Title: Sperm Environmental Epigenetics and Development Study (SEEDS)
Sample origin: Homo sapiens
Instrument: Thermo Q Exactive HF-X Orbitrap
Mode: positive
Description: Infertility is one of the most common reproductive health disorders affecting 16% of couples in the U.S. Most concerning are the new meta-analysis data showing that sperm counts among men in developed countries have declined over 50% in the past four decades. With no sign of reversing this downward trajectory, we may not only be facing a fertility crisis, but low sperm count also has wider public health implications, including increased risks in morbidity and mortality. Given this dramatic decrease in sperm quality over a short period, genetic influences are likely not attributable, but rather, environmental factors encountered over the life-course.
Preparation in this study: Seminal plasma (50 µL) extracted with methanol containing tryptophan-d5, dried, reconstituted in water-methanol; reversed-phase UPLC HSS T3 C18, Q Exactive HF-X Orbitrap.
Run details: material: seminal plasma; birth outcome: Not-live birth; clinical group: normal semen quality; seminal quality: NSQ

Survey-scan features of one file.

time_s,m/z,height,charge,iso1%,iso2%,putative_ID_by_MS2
318,590.031,6.1e7,-,-,-,
318,589.781,5.0e7,2,84,-,
321,164.985,3.4e7,-,-,-,
321,149.012,3.0e7,-,-,-,
326,497.063,5.6e8,-,-,-,
326,621.078,4.8e8,-,-,-,
326,496.864,4.3e8,-,-,-,
326,620.827,3.8e8,2,89,-,
326,497.263,3.8e8,-,-,-,
326,497.464,1.8e8,-,-,-,
326,621.578,1.6e8,-,-,-,
329,149.012,2.9e7,-,-,-,
330,584.069,4.1e7,2,36,-,
330,583.818,3.5e7,2,78,-,
332,420.222,5.0e7,-,-,-,
332,422.201,4.5e7,2,35,-,
334,384.689,1.7e8,-,-,-,
334,384.940,1.4e8,-,-,-,
334,295.129,7.7e7,-,-,-,C14H19N2O5+
334,164.985,3.0e7,-,-,-,
334,149.012,2.9e7,-,-,-,
340,265.118,4.1e7,-,-,-,Phenylacetylglutamine; C13H16N2O4 [M+H]+
342,480.243,7.3e8,2,49,-,
342,287.100,4.1e7,-,-,-,Phenylacetylglutamine; C13H16N2O4 [M+Na]+
343,510.520,1.4e8,-,-,-,
343,510.270,1.3e8,1,8,-,
343,680.358,5.2e7,-,-,-,
345,569.313,3.3e7,2,79,-,
346,628.086,1.8e8,-,-,-,
346,502.670,1.5e8,-,-,-,
346,627.835,1.4e8,2,90,-,
348,533.040,7.0e7,-,-,-,
348,532.790,6.3e7,2,66,-,
352,116.986,3.3e7,-,-,-,
362,116.986,3.4e7,-,-,-,
363,120.081,2.7e7,1,9,-,C8H10N+
365,263.139,2.9e8,1,15,1,
365,341.679,8.0e7,-,-,-,
369,302.196,3.4e8,1,15,-,C15H28NO5+
369,583.301,1.3e8,-,-,-,
369,583.050,9.5e7,2,90,-,
369,583.802,4.0e7,-,-,-,
371,554.680,2.9e8,-,-,-,
371,554.880,2.3e8,-,-,-,
371,554.479,2.0e8,-,-,-,
371,693.098,1.8e8,2,43,-,
371,462.400,1.4e8,-,-,-,
371,555.080,1.3e8,-,-,-,
371,692.847,1.1e8,2,125,-,
371,462.233,9.5e7,3,106,-,
371,555.281,5.3e7,-,-,-,
374,149.012,3.7e7,-,-,-,
383,612.339,1.2e8,-,-,-,
383,612.590,8.2e7,-,-,-,
383,116.986,3.2e7,-,-,-,
391,479.312,5.6e7,-,-,-,C26H43N2O6+
391,149.012,4.1e7,-,-,-,
392,776.397,3.4e7,2,49,-,
392,621.319,2.6e7,-,-,-,
394,116.986,3.5e7,-,-,-,
400,260.186,3.6e8,1,14,-,
400,149.012,4.3e7,-,-,-,
400,164.985,4.0e7,-,-,-,
402,481.327,4.7e7,-,-,-,
402,116.986,3.7e7,-,-,-,
410,457.686,3.4e7,-,-,-,
410,506.286,2.9e7,-,-,-,
418,394.259,6.1e7,1,25,-,C22H36NO5+
419,149.012,4.5e7,-,-,-,
422,545.768,6.3e7,2,59,-,
422,849.171,4.6e7,2,57,-,
422,636.818,3.0e7,-,-,-,
427,396.274,7.9e7,1,24,-,C22H38NO5+
430,116.986,3.3e7,-,-,-,
433,738.049,8.0e7,-,-,-,
433,737.882,6.3e7,3,106,-,
433,738.383,4.5e7,-,-,-,
433,632.757,3.8e7,-,-,-,
433,749.558,3.2e7,-,-,-,
433,632.900,3.1e7,-,-,-,
433,632.614,2.8e7,-,-,-,
433,749.391,2.8e7,3,106,-,
433,737.716,2.6e7,1,42,-,
435,885.458,3.9e7,-,-,-,
435,304.212,3.7e7,-,-,-,CAR 8:0;O; C15H29NO5 [M+H]+
435,885.257,2.9e7,1,14,-,
435,885.658,2.8e7,-,-,-,
439,506.286,1.1e8,1,28,-,
449,149.012,4.6e7,-,-,-,
449,164.984,3.9e7,-,-,-,
451,410.254,3.6e7,-,-,-,C22H36NO6+
452,612.514,1.1e8,-,-,-,
452,765.391,9.5e7,2,56,-,
452,612.715,9.2e7,-,-,-,
452,612.314,7.0e7,-,-,-,
452,765.141,5.8e7,2,141,-,
452,612.915,5.6e7,-,-,-,
452,613.116,2.7e7,-,-,-,
457,741.180,3.2e7,-,-,-,
457,740.979,2.8e7,-,-,-,
458,508.302,5.1e7,1,29,-,C26H42N3O7+
465,617.322,2.6e8,-,-,-,
465,617.522,2.3e8,-,-,-,
465,771.400,1.6e8,2,54,-,
465,617.121,1.6e8,-,-,-,
465,617.722,1.4e8,-,-,-,
465,771.651,1.4e8,1,4,-,
465,771.150,9.2e7,-,-,-,
465,617.923,6.6e7,-,-,-,
466,634.332,1.2e8,-,-,-,
466,634.583,8.8e7,-,-,-,
466,634.834,4.4e7,-,-,-,
466,665.550,3.9e7,-,-,-,
466,665.751,3.6e7,-,-,-,
469,149.012,4.7e7,-,-,-,
469,139.073,2.6e7,-,-,-,
479,164.985,4.3e7,-,-,-,
489,116.986,3.7e7,-,-,-,
490,286.201,3.4e7,1,16,-,C15H28NO4+
492,516.296,4.2e7,1,32,-,C29H42NO7+
493,514.280,3.3e7,1,33,-,C29H40NO7+
495,139.073,3.3e7,-,-,-,
503,365.193,3.4e7,-,-,-,C18H30NaO6+
504,164.984,4.9e7,-,-,-,
508,723.857,1.4e8,2,44,-,
508,579.287,1.4e8,-,-,-,
508,579.487,1.1e8,-,-,-,
508,723.607,9.2e7,2,123,-,
508,579.087,8.6e7,1,12,-,
508,579.688,6.4e7,-,-,-,
508,579.888,2.9e7,-,-,-,
517,149.012,6.2e7,-,-,-,
525,185.115,2.7e7,1,8,-,
530,139.073,3.7e7,-,-,-,
532,205.060,4.0e7,1,7,-,
532,183.078,3.3e7,1,6,-,
533,164.984,5.7e7,-,-,-,
538,164.984,5.7e7,-,-,-,
538,793.790,5.0e7,-,-,-,
538,793.589,4.8e7,-,-,-,
538,793.990,3.6e7,1,2,-,
541,393.224,2.2e8,1,22,-,
541,317.211,1.2e8,1,21,-,
541,353.232,8.4e7,1,21,-,C20H33O5+
541,299.200,6.9e7,1,22,-,C20H27O2+
541,335.221,4.9e7,1,21,-,
542,452.300,3.1e7,1,29,-,C25H42NO6+
542,389.193,2.9e7,1,20,2,
545,149.012,6.6e7,-,-,-,
545,164.984,5.9e7,-,-,-,
547,450.285,2.8e7,1,28,-,C25H40NO6+
552,345.167,3.3e7,-,-,-,
554,395.240,3.3e8,1,22,-,
554,319.226,2.1e8,1,21,-,C20H31O3+
554,301.216,1.4e8,1,22,-,
554,355.248,1.4e8,1,21,-,C20H35O5+
554,337.237,1.2e8,1,22,-,C20H33O4+
554,456.241,3.1e7,-,-,-,C23H38NO6S+
554,411.205,2.6e7,1,22,-,
557,227.125,7.1e7,1,11,-,
557,195.099,4.5e7,1,10,-,
560,391.209,2.5e8,1,22,2,
560,351.216,1.1e8,1,23,-,
560,333.206,7.3e7,1,22,-,
560,315.195,6.4e7,1,22,-,C20H27O3+
560,297.185,3.5e7,1,20,-,C20H25O2+
567,149.012,6.1e7,-,-,-,
567,164.984,5.4e7,-,-,-,
571,391.209,1.2e9,1,22,2,
571,351.216,1.1e9,1,22,2,C20H31O5+
571,333.206,8.6e8,1,22,2,
571,315.195,7.4e8,1,22,2,C20H27O3+
571,297.185,3.0e8,1,21,2,C20H25O2+
571,279.174,4.7e7,-,-,-,
571,261.185,3.6e7,1,17,-,
571,407.174,3.2e7,1,23,-,
571,289.179,3.1e7,1,17,-,
571,287.200,3.1e7,-,-,-,C19H27O2+
571,273.185,2.8e7,1,21,-,
571,271.169,2.8e7,-,-,-,
571,231.138,2.7e7,-,-,-,
576,393.224,3.3e8,1,22,3,
576,317.211,1.3e8,1,21,-,
576,353.232,1.2e8,1,21,-,C20H33O5+
576,335.221,1.1e8,1,22,-,
576,299.200,5.9e7,1,22,-,C20H27O2+
576,409.190,2.7e7,1,22,-,
579,164.984,5.9e7,1,3,-,
582,149.012,7.4e7,-,-,-,
585,380.279,3.4e7,1,25,-,C22H38NO4+
586,393.224,3.9e8,1,22,3,
586,317.211,2.3e8,1,22,-,
586,353.232,1.7e8,1,22,-,
586,299.200,1.4e8,1,22,-,C20H27O2+
586,335.221,1.1e8,1,22,2,
586,273.185,3.8e7,1,17,-,C18H25O2+
586,281.190,2.7e7,-,-,-,C20H25O+
588,391.209,6.3e7,1,23,-,C20H32NaO6+
588,466.316,5.1e7,1,27,5,C26H44NO6+
588,464.301,4.2e7,1,26,-,C26H42NO6+
